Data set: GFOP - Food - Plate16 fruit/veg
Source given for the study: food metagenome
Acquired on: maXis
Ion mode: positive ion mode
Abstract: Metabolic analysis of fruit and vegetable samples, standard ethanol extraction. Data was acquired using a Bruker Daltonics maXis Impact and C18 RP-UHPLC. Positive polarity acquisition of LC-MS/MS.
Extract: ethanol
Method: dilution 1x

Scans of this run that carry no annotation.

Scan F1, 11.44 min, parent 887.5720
887.5757 / 436; 870.5739 / 114; 869.5610 / 142;
611.2770 / 43; 610.2792 / 215; 609.2756 / 506;
608.2665 / 175; 593.2720 / 125; 592.2701 / 300;
591.2659 / 999; 559.2380 / 68; 549.2518 / 102;
532.2491 / 47; 531.2441 / 91

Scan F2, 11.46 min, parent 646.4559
644.4254 / 545; 644.2238 / 744; 644.0166 / 822;
621.4343 / 532; 563.3827 / 649; 525.3554 / 619;
505.3371 / 493; 467.3122 / 501; 447.2920 / 796;
438.2895 / 545; 409.7673 / 696; 409.2707 / 554;
380.2505 / 532; 186.1274 / 999

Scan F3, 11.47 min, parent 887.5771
887.5732 / 364; 870.5710 / 104; 869.5644 / 112;
610.2804 / 167; 609.2757 / 503; 608.2675 / 149;
593.2706 / 96; 592.2692 / 367; 591.2661 / 999;
559.2372 / 71; 549.2505 / 73; 531.2459 / 76

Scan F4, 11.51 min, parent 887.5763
887.5747 / 417; 870.5699 / 79; 869.5645 / 138;
611.2780 / 45; 610.2774 / 239; 609.2733 / 514;
608.2672 / 170; 593.2758 / 74; 592.2668 / 443;
591.2648 / 999; 560.2421 / 40; 559.2340 / 75;
549.2538 / 90; 531.2402 / 82

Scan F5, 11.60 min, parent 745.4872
745.4845 / 999; 743.4676 / 80; 620.4839 / 329;
619.4729 / 747; 601.5149 / 56; 599.4977 / 100;
598.4927 / 149; 597.4924 / 327; 467.2536 / 79;
465.2434 / 120; 409.2731 / 57; 322.2081 / 60;
167.0081 / 72; 148.9978 / 919

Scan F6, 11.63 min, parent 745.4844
745.4865 / 999; 743.4716 / 137; 621.4833 / 112;
620.4779 / 384; 619.4724 / 639; 599.5078 / 90;
598.4925 / 135; 597.4919 / 290; 467.2545 / 130;
465.2371 / 117; 389.2444 / 81; 380.2494 / 71;
167.0086 / 83; 148.9979 / 897

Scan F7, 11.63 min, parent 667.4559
667.4553 / 999; 665.0298 / 58; 664.8336 / 85;
664.6394 / 69; 664.4349 / 144; 664.2298 / 38;
655.4192 / 34; 651.7548 / 42; 533.3478 / 34;
496.3352 / 34; 467.3090 / 49; 423.2621 / 41;
409.2668 / 60; 389.2551 / 42

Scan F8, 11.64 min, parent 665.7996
664.2312 / 999; 651.4445 / 679; 649.4095 / 418;
496.3304 / 581; 475.2884 / 409; 467.3163 / 483;
447.2950 / 404; 438.7894 / 404; 438.2901 / 441;
417.2494 / 423; 409.2714 / 539; 380.2472 / 600;
175.1327 / 558; 136.0615 / 841

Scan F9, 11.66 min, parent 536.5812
536.5804 / 999; 426.8014 / 27; 381.8022 / 29;
354.8076 / 35; 284.2962 / 42; 282.2839 / 54;
203.0547 / 31

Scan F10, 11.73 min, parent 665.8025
652.1074 / 622; 621.4189 / 767; 563.3899 / 517;
525.3528 / 806; 505.3324 / 613; 475.2950 / 579;
447.2975 / 599; 438.7990 / 492; 438.2928 / 999;
409.2666 / 700; 389.2589 / 739; 380.2498 / 483;
322.2013 / 526; 175.1342 / 652

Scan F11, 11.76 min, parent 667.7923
667.7913 / 999; 651.7797 / 21; 563.3896 / 23;
525.3522 / 29; 511.5667 / 23; 505.3435 / 47;
496.3325 / 24; 467.3143 / 29; 438.2900 / 40;
409.2689 / 27; 389.2596 / 27; 351.2292 / 35;
342.2277 / 23; 313.1987 / 28

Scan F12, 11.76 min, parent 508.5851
508.5861 / 999; 506.5693 / 56

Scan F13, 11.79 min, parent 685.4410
685.4405 / 999; 683.4491 / 9; 621.4285 / 7;
609.3885 / 9; 553.3395 / 7; 496.2769 / 5

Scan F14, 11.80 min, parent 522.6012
522.6022 / 999; 520.5847 / 149; 466.5500 / 42;
270.3207 / 29

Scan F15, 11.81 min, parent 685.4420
685.4403 / 999; 665.4680 / 6; 553.3394 / 6;
496.2751 / 7

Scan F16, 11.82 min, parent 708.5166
705.4787 / 101; 664.4588 / 482; 663.4585 / 873;
609.4029 / 112; 608.3951 / 417; 607.3943 / 999;
553.3381 / 82; 552.3362 / 401; 551.3328 / 886;
496.2749 / 222; 495.2686 / 630; 495.1941 / 43;
439.2098 / 140

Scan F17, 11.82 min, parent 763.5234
760.6530 / 40; 621.4894 / 54; 164.0101 / 50;
101.0715 / 999

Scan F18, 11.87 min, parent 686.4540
686.4542 / 999; 684.8398 / 175; 684.6464 / 57;
684.5934 / 48; 612.4173 / 41; 583.3852 / 39;
554.3841 / 42; 539.3553 / 56; 525.8472 / 69;
525.3557 / 47; 481.3072 / 44; 475.2765 / 41;
452.2879 / 40; 417.2481 / 50

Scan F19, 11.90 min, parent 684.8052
679.4659 / 512; 671.4553 / 772; 670.7866 / 636;
649.4240 / 999; 591.3718 / 882; 554.3876 / 538;
510.3248 / 694; 475.2889 / 778; 467.3165 / 668;
417.2545 / 707; 409.2714 / 629; 394.2441 / 843

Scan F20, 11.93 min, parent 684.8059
679.4678 / 826; 671.4534 / 774; 671.1252 / 766;
649.4090 / 902; 533.3300 / 676; 510.8349 / 631;
438.2969 / 676; 417.2540 / 669; 409.7704 / 902;
380.2510 / 699; 371.2416 / 691; 359.2084 / 782;
351.2298 / 999; 117.0902 / 654

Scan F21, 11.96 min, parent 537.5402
537.5400 / 47; 299.3066 / 262; 283.2823 / 249;
282.2805 / 999; 281.2960 / 136

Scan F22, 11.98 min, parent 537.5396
300.3098 / 68; 299.3067 / 253; 283.2837 / 231;
282.2806 / 999; 281.2954 / 134

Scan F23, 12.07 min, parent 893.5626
893.5611 / 420; 616.2663 / 127; 615.2601 / 319;
541.2491 / 65; 540.2474 / 368; 539.2448 / 999

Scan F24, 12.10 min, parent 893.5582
893.5615 / 397; 616.2650 / 107; 615.2629 / 309;
614.2559 / 44; 541.2525 / 80; 540.2480 / 343;
539.2448 / 999

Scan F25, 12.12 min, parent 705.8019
705.8024 / 999; 696.8572 / 47; 690.1381 / 57;
687.1475 / 49; 686.8008 / 45; 649.4307 / 53;
641.5186 / 59; 591.3705 / 50; 539.3515 / 46;
510.8390 / 48; 475.2872 / 85; 452.2845 / 88;
438.2980 / 48; 409.2621 / 50

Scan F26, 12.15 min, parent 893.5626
893.5620 / 453; 616.2653 / 123; 615.2615 / 319;
614.2524 / 41; 541.2499 / 72; 540.2485 / 390;
539.2452 / 999

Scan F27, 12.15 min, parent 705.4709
705.4695 / 999; 690.4661 / 117; 649.4162 / 44;
642.5209 / 42; 641.5211 / 64; 591.3853 / 43;
533.3387 / 89; 510.3324 / 42; 452.2911 / 66;
423.2686 / 100; 417.2552 / 67; 409.2649 / 52;
394.2513 / 44; 200.1225 / 71

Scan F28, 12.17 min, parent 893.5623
893.5614 / 448; 616.2653 / 109; 615.2610 / 299;
583.2347 / 41; 541.2510 / 66; 540.2484 / 333;
539.2451 / 999

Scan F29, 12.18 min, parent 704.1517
690.8032 / 545; 690.4683 / 902; 690.1071 / 700;
591.3727 / 603; 533.3317 / 999; 510.3329 / 513;
487.3328 / 539; 481.3138 / 999; 475.2900 / 753;
452.2917 / 532; 409.2697 / 973; 394.7522 / 584;
394.2480 / 940

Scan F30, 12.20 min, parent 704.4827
690.8035 / 616; 690.4665 / 673; 649.4227 / 647;
641.4484 / 515; 533.3333 / 584; 525.3514 / 678;
510.3260 / 622; 481.3107 / 898; 475.2871 / 528;
452.7849 / 591; 452.2880 / 949; 423.2639 / 540;
409.2619 / 515; 394.2469 / 999
